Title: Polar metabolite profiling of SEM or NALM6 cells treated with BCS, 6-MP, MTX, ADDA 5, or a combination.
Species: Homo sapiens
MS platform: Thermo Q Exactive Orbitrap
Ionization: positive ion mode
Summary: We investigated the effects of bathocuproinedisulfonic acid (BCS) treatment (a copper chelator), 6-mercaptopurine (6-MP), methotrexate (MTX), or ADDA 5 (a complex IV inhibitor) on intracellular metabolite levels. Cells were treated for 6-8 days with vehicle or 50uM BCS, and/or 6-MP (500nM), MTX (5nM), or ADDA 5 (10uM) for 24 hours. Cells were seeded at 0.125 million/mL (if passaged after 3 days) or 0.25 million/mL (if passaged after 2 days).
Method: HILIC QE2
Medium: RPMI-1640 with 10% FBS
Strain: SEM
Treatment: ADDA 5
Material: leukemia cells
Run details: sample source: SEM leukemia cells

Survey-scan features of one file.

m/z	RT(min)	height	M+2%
172.108	3.55	2.6e5	-
210.099	3.55	2.4e5	-
154.117	3.55	2.3e5	-
270.096	3.55	2.0e5	-
221.103	3.55	1.9e5	-
133.062	3.55	1.7e5	-
211.083	3.55	1.6e5	-
134.060	3.55	1.5e5	-
112.039	3.55	1.4e5	-
210.087	3.55	1.4e5	-
279.058	3.57	4.6e5	-
131.034	3.60	6.3e5	-
154.990	3.60	2.2e5	-
73.076	3.65	7.3e5	-
116.082	3.65	6.1e5	-
101.107	3.65	3.1e5	-
113.075	3.65	2.9e5	-
179.112	3.65	2.7e5	-
199.083	3.65	2.1e5	-
221.114	3.65	2.1e5	-
174.090	3.65	2.0e5	-
238.130	3.65	2.0e5	-
261.145	3.65	1.8e5	-
218.140	3.65	1.7e5	-
150.027	3.65	1.7e5	-
256.130	3.65	1.5e5	-
187.071	3.65	1.5e5	-
141.102	3.65	1.4e5	-
162.085	3.65	1.3e5	-
243.135	3.67	3.0e5	-
130.061	3.67	2.5e5	-
166.117	3.67	1.8e5	-
184.060	3.67	1.5e5	-
270.103	3.67	1.3e5	-
76.039	3.69	1.6e6	-
115.050	3.69	1.6e6	-
124.082	3.69	1.5e6	-
101.035	3.69	1.5e6	-
119.081	3.69	1.4e6	-
181.108	3.69	1.3e6	-
87.055	3.69	1.3e6	-
115.087	3.69	1.2e6	-
100.087	3.69	1.2e6	-
74.060	3.69	1.1e6	-
109.076	3.69	8.8e5	-
99.092	3.69	8.7e5	-
84.056	3.69	8.1e5	-
359.108	3.69	8.0e5	-
167.129	3.69	7.7e5	-
102.074	3.69	6.2e5	-
165.066	3.69	6.0e5	-
177.066	3.69	5.8e5	-
86.084	3.69	5.4e5	-
206.140	3.69	5.1e5	-
75.055	3.69	4.9e5	-
179.129	3.69	4.0e5	-
185.103	3.69	3.5e5	-
168.096	3.69	3.4e5	-
269.046	3.69	3.2e5	-
249.145	3.69	2.8e5	-
82.065	3.69	2.8e5	-
233.114	3.69	2.8e5	-
218.103	3.69	2.6e5	-
262.092	3.69	2.5e5	-
105.045	3.69	2.5e5	-
80.049	3.69	2.1e5	-
70.065	3.69	1.8e5	-
259.129	3.69	1.8e5	-
167.112	3.69	1.7e5	-
94.052	3.69	1.7e5	-
159.066	3.69	1.5e5	-
208.156	3.69	1.4e5	-
270.146	3.69	1.3e5	-
82.052	3.72	1.6e6	-
124.051	3.72	1.4e6	-
788.614	3.72	1.3e6	-
873.920	3.72	1.1e6	29
260.112	3.72	3.9e5	-
846.902	3.72	3.1e5	-
235.007	3.72	1.8e5	-
139.070	3.72	1.5e5	-
287.123	3.72	1.5e5	-
130.086	3.72	1.5e5	-
168.065	3.74	8.7e5	-
171.076	3.74	8.7e5	-
114.068	3.74	2.8e5	-
253.081	3.74	1.3e5	-
174.076	3.77	5.0e5	-
135.080	3.77	2.3e5	-
144.085	3.77	1.3e5	-
127.086	3.79	1.3e6	-
186.076	3.79	5.8e5	-
124.100	3.79	2.3e5	-
150.055	3.82	2.6e5	-
474.009	3.82	2.6e5	-
227.103	3.82	1.7e5	-
547.059	3.82	1.5e5	-
663.452	3.82	1.3e5	-
76.039	3.84	1.7e6	-
112.050	3.84	1.6e6	-
